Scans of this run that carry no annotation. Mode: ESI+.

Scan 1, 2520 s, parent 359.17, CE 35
(133.02 1)
(167.01 2)
(179.06 2)
(197.06 100)
(331.15 1)
(341.29 3)

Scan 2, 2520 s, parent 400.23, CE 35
(121.86 31)
(132.07 8)
(150.02 51)
(152.07 10)
(155.97 21)
(205.17 20)
(209.46 21)
(215.24 19)
(229.02 50)
(238.15 11)
(240.61 8)
(251.08 38)
(268.15 12)
(269.37 22)
(281.04 17)
(308.35 7)
(318.94 8)
(319.68 25)
(327.27 8)
(333.28 31)
(337.15 25)
(339.04 26)
(342.05 20)
(346.18 18)
(347.10 10)
(354.25 11)
(355.14 73)
(357.39 9)
(358.97 15)
(364.77 7)
(372.19 17)
(373.36 9)
(382.07 48)
(383.55 100)
(390.92 78)
(394.32 43)

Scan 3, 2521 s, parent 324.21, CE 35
(212.00 4)
(268.11 100)

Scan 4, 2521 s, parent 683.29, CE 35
(260.91 3)
(339.14 3)
(345.01 4)
(378.23 4)
(458.16 7)
(468.11 13)
(469.04 16)
(475.92 3)
(495.35 4)
(504.28 7)
(514.81 24)
(517.94 7)
(522.04 12)
(526.25 22)
(527.13 58)
(537.33 9)
(538.95 6)
(540.18 5)
(551.95 3)
(554.88 13)
(563.94 6)
(566.97 7)
(594.27 6)
(595.32 8)
(604.47 61)
(608.44 3)
(611.63 6)
(615.99 3)
(625.12 5)
(630.16 12)
(633.75 7)
(634.38 24)
(648.00 25)
(652.28 76)
(652.94 6)
(666.29 100)

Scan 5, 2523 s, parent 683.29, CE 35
(250.04 2)
(260.00 2)
(274.27 2)
(301.92 3)
(314.17 2)
(319.11 2)
(320.09 3)
(337.08 2)
(338.09 3)
(338.96 6)
(457.43 3)
(481.23 3)
(494.18 9)
(511.29 2)
(514.21 2)
(526.10 70)
(526.75 4)
(533.47 2)
(549.20 2)
(583.59 2)
(588.55 5)
(589.29 5)
(601.57 3)
(615.11 3)
(629.63 3)
(633.22 4)
(635.35 4)
(637.21 6)
(646.23 8)
(647.09 8)
(651.16 81)
(653.26 3)
(663.01 2)
(665.14 100)
(666.49 6)
(672.92 5)

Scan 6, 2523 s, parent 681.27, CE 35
(259.05 4)
(283.31 1)
(301.12 10)
(319.09 14)
(337.08 14)
(345.13 2)
(631.07 7)
(644.54 4)
(645.24 32)
(649.19 6)
(663.24 100)

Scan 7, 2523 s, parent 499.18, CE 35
(142.88 1)
(145.01 7)
(153.81 1)
(155.08 1)
(158.99 5)
(169.08 4)
(171.04 2)
(173.01 18)
(186.97 21)
(197.05 11)
(205.08 9)
(211.32 1)
(215.03 100)
(223.08 1)
(233.07 44)
(239.15 1)
(277.10 1)
(293.13 1)
(295.01 2)
(313.24 1)
(318.53 3)
(319.25 2)
(335.35 1)
(336.38 3)
(336.98 27)
(377.24 6)
(439.25 1)
(455.13 1)
(458.16 1)
(463.39 2)
(481.17 18)

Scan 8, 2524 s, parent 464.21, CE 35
(201.92 5)
(202.99 17)
(206.36 5)
(207.29 8)
(209.86 5)
(232.96 12)
(234.12 11)
(236.97 7)
(242.60 8)
(252.23 5)
(260.77 6)
(274.14 5)
(285.13 10)
(289.17 8)
(303.21 21)
(308.11 23)
(315.31 10)
(319.02 18)
(321.18 10)
(324.30 8)
(343.21 9)
(357.03 8)
(365.05 19)
(369.65 5)
(382.46 7)
(383.21 21)
(389.08 7)
(390.01 12)
(391.45 8)
(401.58 7)
(417.90 23)
(419.31 14)
(420.57 7)
(445.93 100)
(447.29 31)
(455.95 23)

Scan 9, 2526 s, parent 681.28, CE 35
(259.05 2)
(301.09 8)
(313.15 1)
(319.15 12)
(337.05 15)
(344.98 2)
(524.12 1)
(613.06 1)
(631.13 8)
(645.05 34)
(649.23 4)
(662.55 6)
(663.23 100)

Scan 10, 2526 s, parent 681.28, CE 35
(213.82 2)
(254.92 1)
(259.04 1)
(301.03 8)
(302.08 3)
(302.72 1)
(319.14 7)
(320.20 5)
(337.08 8)
(338.02 12)
(345.93 2)
(525.22 1)
(622.60 1)
(631.71 2)
(632.31 3)
(645.94 39)
(646.71 1)
(650.24 2)
(664.23 100)
(664.86 1)

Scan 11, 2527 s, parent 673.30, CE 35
(215.34 11)
(233.05 12)
(266.78 7)
(272.71 7)
(294.09 22)
(308.94 27)
(313.22 18)
(317.22 17)
(326.29 7)
(330.80 9)
(347.15 100)
(362.13 15)
(365.43 11)
(412.46 27)
(420.78 8)
(457.11 77)
(471.24 9)
(473.26 8)
(474.82 24)
(481.38 28)
(493.06 32)
(502.25 16)
(508.57 14)
(541.24 18)
(553.44 14)
(583.37 19)
(587.12 14)
(593.04 10)
(593.99 14)
(599.24 12)
(627.37 8)
(629.49 9)
(641.30 39)
(654.75 96)
(655.46 7)
(664.48 44)

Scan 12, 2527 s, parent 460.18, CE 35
(146.88 35)
(164.73 56)
(171.28 8)
(199.11 24)
(230.09 8)
(231.32 6)
(235.12 31)
(262.91 69)
(278.97 9)
(280.20 8)
(280.99 12)
(289.28 4)
(297.38 21)
(309.28 45)
(310.50 32)
(319.20 8)
(325.19 7)
(327.38 6)
(357.27 10)
(365.13 4)
(369.14 16)
(378.91 12)
(384.70 13)
(397.10 11)
(400.93 4)
(402.03 10)
(414.36 21)
(415.36 38)
(416.22 48)
(417.44 7)
(419.03 6)
(433.10 16)
(440.32 4)
(442.18 100)
(460.32 4)

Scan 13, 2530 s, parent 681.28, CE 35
(258.98 2)
(301.05 11)
(313.23 1)
(319.15 15)
(337.11 15)
(345.05 2)
(524.22 1)
(618.27 2)
(631.04 7)
(645.11 34)
(649.18 3)
(663.16 100)

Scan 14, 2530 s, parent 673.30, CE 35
(219.11 4)
(221.20 9)
(236.75 8)
(239.09 3)
(255.03 4)
(301.29 6)
(309.06 6)
(315.79 4)
(316.93 4)
(329.03 45)
(330.70 3)
(347.11 100)
(379.12 3)
(407.25 4)
(411.15 7)
(447.09 11)
(456.59 17)
(457.20 7)
(463.23 4)
(475.04 30)
(480.58 4)
(487.12 4)
(492.88 31)
(508.30 6)
(508.93 31)
(511.01 14)
(526.70 9)
(547.77 7)
(592.18 6)
(619.45 7)
(629.20 6)
(637.05 25)
(641.29 4)
(654.41 33)
(655.06 48)
(656.17 12)

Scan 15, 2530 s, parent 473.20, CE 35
(149.13 3)
(168.65 1)
(202.89 3)
(207.04 10)
(231.02 1)
(249.14 9)
(251.10 3)
(275.24 2)
(293.16 8)
(311.21 100)
(312.29 7)
(341.09 2)
(342.21 2)
(352.94 1)
(384.94 3)
(387.18 9)
(388.11 2)
(411.10 22)
(413.12 9)
(428.70 1)
(429.32 2)
(436.92 1)
(454.94 16)

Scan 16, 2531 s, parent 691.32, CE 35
(251.36 14)
(271.95 29)
(276.13 23)
(301.32 15)
(352.03 11)
(363.43 12)
(365.36 6)
(367.55 9)
(369.32 7)
(372.99 23)
(385.60 27)
(403.56 39)
(475.24 8)
(481.01 34)
(503.22 23)
(505.13 49)
(510.47 55)
(511.46 26)
(513.34 26)
(529.72 10)
(533.12 44)
(557.29 20)
(558.45 16)
(590.84 33)
(593.52 19)
(612.01 11)
(630.46 6)
(641.31 22)
(649.05 14)
(659.26 20)
(666.23 67)
(672.62 38)
(673.22 100)
(674.61 19)
(676.03 21)
(678.46 99)

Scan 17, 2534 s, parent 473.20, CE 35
(136.94 2)
(147.04 5)
(148.85 7)
(162.98 1)
(165.11 1)
(177.15 2)
(188.98 6)
(203.13 4)
(207.05 40)
(225.07 1)
(246.34 2)
(249.16 11)
(293.07 7)
(309.26 3)
(311.20 100)
(318.23 1)
(341.14 3)
(356.17 2)
(383.60 2)
(387.24 10)
(388.28 3)
(391.63 1)
(411.13 27)
(412.43 5)
(413.26 8)
(419.08 2)
(428.79 2)
(431.49 1)
(436.36 6)
(437.13 2)
(439.31 4)
(445.18 4)
(452.16 1)
(454.55 9)
(455.23 18)

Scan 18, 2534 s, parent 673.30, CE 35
(273.16 16)
(289.05 3)
(301.11 5)
(308.93 9)
(329.11 26)
(335.28 4)
(347.09 100)
(365.05 6)
(421.52 7)
(429.15 4)
(440.34 6)
(457.03 17)
(463.61 6)
(474.85 14)
(475.57 3)
(484.01 5)
(490.79 4)
(492.67 16)
(501.39 6)
(507.65 4)
(508.28 10)
(508.94 24)
(543.46 3)
(551.41 5)
(563.06 4)
(608.62 6)
(611.00 3)
(618.94 10)
(626.86 6)
(629.03 10)
(637.54 4)
(641.57 11)
(647.82 10)
(652.77 4)
(654.87 58)
(659.75 4)

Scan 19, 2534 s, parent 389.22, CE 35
(123.02 2)
(169.04 7)
(183.10 5)
(209.10 3)
(227.16 100)
(371.21 3)

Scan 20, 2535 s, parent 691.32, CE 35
(238.05 9)
(259.31 20)
(292.07 6)
(344.29 12)
(347.01 17)
(374.06 15)
(425.27 34)
(442.65 18)
(467.09 67)
(481.31 15)
(507.12 17)
(510.97 65)
(526.87 18)
(529.19 10)
(543.87 16)
(545.55 20)
(551.50 17)
(574.23 16)
(578.66 17)
(593.03 43)
(601.52 50)
(625.40 6)
(631.42 29)
(646.58 10)
(659.58 8)
(664.21 6)
(666.21 8)
(672.48 100)
(673.46 27)

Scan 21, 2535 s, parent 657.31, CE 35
(199.23 5)
(206.76 4)
(245.17 3)
(269.20 4)
(271.15 4)
(299.03 3)
(306.95 35)
(315.37 6)
(324.69 3)
(333.08 16)
(431.04 5)
(437.07 7)
(441.34 6)
(458.22 3)
(472.80 7)
(495.12 27)
(505.56 10)
(509.85 8)
(519.28 3)
(541.31 4)
(542.95 6)
(568.25 12)
(574.96 4)
(578.85 4)
(584.90 17)
(591.37 7)
(592.79 11)
(603.11 52)
(615.56 4)
(620.42 9)
(621.11 100)
(625.16 4)
(628.81 9)
(637.45 13)
(638.52 21)
(639.19 100)

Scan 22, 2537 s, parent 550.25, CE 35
(174.95 26)
(189.00 9)
(246.79 65)
(264.40 7)
(265.01 6)
(268.91 1)
(280.90 19)
(352.60 30)
(353.34 3)
(368.91 1)
(369.94 8)
(370.76 100)
(387.21 4)
(388.25 2)
(415.04 2)
(471.21 1)
(504.10 1)
(505.18 2)
(506.17 2)
(514.19 2)
(517.33 1)
(531.78 4)
(532.53 1)
(533.40 1)
(539.65 2)
(541.03 2)

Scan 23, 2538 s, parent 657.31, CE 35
(260.21 4)
(271.10 4)
(287.18 7)
(297.08 5)
(299.19 7)
(307.01 16)
(315.33 6)
(333.19 4)
(422.83 11)
(435.37 5)
(441.25 5)
(450.82 5)
(454.14 5)
(458.84 5)
(462.33 5)
(476.88 13)
(495.26 17)
(509.51 4)
(510.34 10)
(519.06 14)
(526.27 4)
(528.19 4)
(533.90 6)
(558.00 6)
(567.23 12)
(569.49 11)
(584.78 9)
(585.46 6)
(598.40 4)
(603.24 26)
(619.58 7)
(620.96 79)
(628.46 7)
(638.54 5)
(639.22 100)
(645.39 4)

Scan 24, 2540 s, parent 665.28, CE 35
(369.11 5)
(478.20 14)
(508.20 17)
(510.16 100)
(526.19 7)
(615.15 3)
(629.17 10)
(633.16 44)
(647.22 20)

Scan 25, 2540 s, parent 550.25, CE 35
(173.15 2)
(174.98 42)
(188.97 6)
(199.95 2)
(219.01 1)
(245.97 6)
(246.86 79)
(263.75 1)
(264.90 15)
(268.09 1)
(280.06 1)
(280.93 15)
(295.09 2)
(334.41 1)
(352.12 2)
(352.83 35)
(370.26 51)
(370.90 100)
(385.94 1)
(387.22 7)
(392.88 2)
(459.27 2)
(462.80 1)
(464.31 2)
(469.08 2)
(476.24 2)
(483.82 3)
(503.42 4)
(505.34 3)
(506.09 5)
(514.82 3)
(517.22 3)
(527.40 1)
(531.23 2)
(532.27 6)
(540.70 3)

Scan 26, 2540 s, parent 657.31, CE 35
(269.25 20)
(271.19 8)
(297.25 14)
(306.77 28)
(315.30 27)
(333.10 28)
(399.29 6)
(423.28 15)
(425.11 6)
(436.46 8)
(441.33 9)
(454.45 26)
(477.02 10)
(482.48 17)
(494.93 8)
(509.29 14)
(510.26 34)
(513.09 8)
(515.70 7)
(528.33 14)
(543.15 11)
(553.40 7)
(559.97 6)
(569.69 43)
(582.34 13)
(584.77 23)
(585.37 31)
(603.05 68)
(603.67 15)
(620.68 44)
(621.43 25)
(630.48 8)
(636.74 7)
(638.58 39)
(639.19 100)
(640.05 10)

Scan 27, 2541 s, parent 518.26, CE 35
(149.03 3)
(163.06 1)
(179.25 1)
(189.10 7)
(207.06 100)
(212.95 2)
(225.12 1)
(230.95 6)
(248.88 17)
(389.22 1)
(401.12 1)
(419.43 1)
(437.00 3)
(453.93 15)
(454.90 30)
(472.32 11)
(472.98 56)
(474.37 2)
(500.16 3)
(504.07 1)

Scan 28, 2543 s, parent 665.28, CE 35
(369.15 5)
(478.11 16)
(508.21 23)
(510.17 100)
(526.21 6)
(605.16 2)
(615.22 3)
(629.25 10)
(633.18 39)
(647.23 18)

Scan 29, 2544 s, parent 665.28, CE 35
(369.16 5)
(370.18 5)
(478.17 9)
(479.25 13)
(494.19 1)
(508.23 15)
(509.25 21)
(510.22 80)
(511.16 100)
(526.25 5)
(527.26 6)
(606.34 2)
(615.14 1)
(616.16 4)
(629.25 3)
(630.30 10)
(633.16 7)
(634.32 47)
(647.16 13)
(648.15 23)

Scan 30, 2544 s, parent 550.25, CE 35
(173.02 3)
(175.00 26)
(188.94 5)
(246.23 10)
(246.88 69)
(264.61 5)
(265.24 2)
(268.43 2)
(280.78 13)
(294.84 2)
(310.33 2)
(313.09 2)
(334.97 8)
(352.73 57)
(353.46 2)
(356.88 2)
(370.14 41)
(370.76 100)
(387.06 4)
(388.23 3)
(404.06 2)
(426.60 2)
(444.51 2)
(445.63 2)
(448.28 2)
(480.88 2)
(489.57 2)
(505.96 13)
(506.58 2)
(514.34 3)
(519.14 2)
(529.94 2)
(532.02 12)
(532.79 3)
(538.18 3)
(540.71 2)

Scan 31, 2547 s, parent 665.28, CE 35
(369.19 5)
(478.19 13)
(494.31 1)
(508.21 22)
(510.17 100)
(526.24 8)
(605.25 1)
(615.24 4)
(629.26 7)
(633.21 32)
(647.14 17)

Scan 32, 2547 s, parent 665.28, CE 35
(337.15 1)
(369.12 6)
(370.30 4)
(477.26 1)
(478.14 11)
(479.24 14)
(494.21 1)
(495.31 1)
(508.23 14)
(509.34 28)
(510.22 81)
(511.12 100)
(526.21 7)
(527.30 7)
(615.16 2)
(616.16 5)
(629.27 5)
(630.28 8)
(633.16 15)
(634.20 37)
(647.16 15)
(648.22 25)

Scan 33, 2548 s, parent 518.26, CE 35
(149.06 2)
(189.15 9)
(207.01 100)
(217.14 1)
(224.90 7)
(228.98 1)
(230.90 8)
(248.89 19)
(293.79 1)
(355.97 2)
(361.17 2)
(378.25 2)
(432.44 1)
(436.20 3)
(436.83 15)
(442.18 1)
(454.03 7)
(454.93 31)
(460.26 1)
(468.74 2)
(472.25 5)
(472.97 71)
(474.49 2)
(490.33 3)
(494.49 1)
(500.08 3)
(500.87 2)
(508.80 3)

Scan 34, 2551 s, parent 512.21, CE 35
(245.00 3)
(365.15 100)
(383.12 3)
(437.21 9)
(449.15 1)
(494.17 2)

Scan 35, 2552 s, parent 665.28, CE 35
(336.95 2)
(369.31 4)
(370.12 2)
(453.42 1)
(477.46 1)
(478.17 4)
(479.11 18)
(495.28 1)
(508.16 8)
(509.30 29)
(510.22 45)
(511.25 100)
(526.02 3)
(527.16 10)
(589.88 1)
(615.35 1)
(616.21 6)
(629.04 1)
(630.14 9)
(633.12 5)
(634.20 46)
(647.50 5)
(648.27 28)

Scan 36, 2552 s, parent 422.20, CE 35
(161.08 3)
(164.97 3)
(184.91 1)
(194.93 1)
(197.31 2)
(207.02 15)
(214.48 2)
(215.18 3)
(224.91 38)
(229.03 1)
(232.95 1)
(242.74 100)
(243.35 1)
(246.33 1)
(266.07 1)
(273.66 1)
(295.27 2)
(301.21 2)
(315.14 2)
(318.16 2)
(323.11 2)
(354.80 3)
(358.18 1)
(359.13 2)
(362.01 5)
(369.29 2)
(376.08 1)
(377.03 11)
(386.98 6)
(391.38 3)
(395.11 1)
(403.98 31)
(404.82 32)
(406.10 2)
(412.82 2)

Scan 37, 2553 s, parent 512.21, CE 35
(245.08 2)
(246.10 2)
(365.14 34)
(366.16 100)
(383.06 1)
(384.17 3)
(437.20 1)
(438.19 9)
(495.30 3)

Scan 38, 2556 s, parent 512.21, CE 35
(244.96 3)
(365.24 100)
(383.10 3)
(437.23 7)
(449.12 2)
(494.18 2)

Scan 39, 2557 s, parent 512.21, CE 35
(245.12 3)
(246.05 2)
(309.13 1)
(365.16 40)
(366.13 100)
(384.04 2)
(437.20 2)
(438.27 10)
(450.01 2)
(495.15 2)
(496.15 1)

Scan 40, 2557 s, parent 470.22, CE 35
(136.99 3)
(164.98 5)
(182.98 1)
(239.22 1)
(257.20 8)
(267.20 4)
(268.25 1)
(269.26 2)
(275.19 14)
(285.20 12)
(287.24 1)
(303.16 4)
(313.22 11)
(331.21 23)
(349.34 1)
(363.14 2)
(366.43 1)
(388.15 1)
(406.27 5)
(416.17 2)
(418.36 4)
(424.30 4)
(434.31 11)
(452.23 100)

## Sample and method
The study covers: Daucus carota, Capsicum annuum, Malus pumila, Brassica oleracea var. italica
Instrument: LTQ-FT (Thermo Fisher Scientific)
This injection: isolate: KDRI2022_SE62_KP014; tissue: fruit; organism: Cucurbita maxima
Study: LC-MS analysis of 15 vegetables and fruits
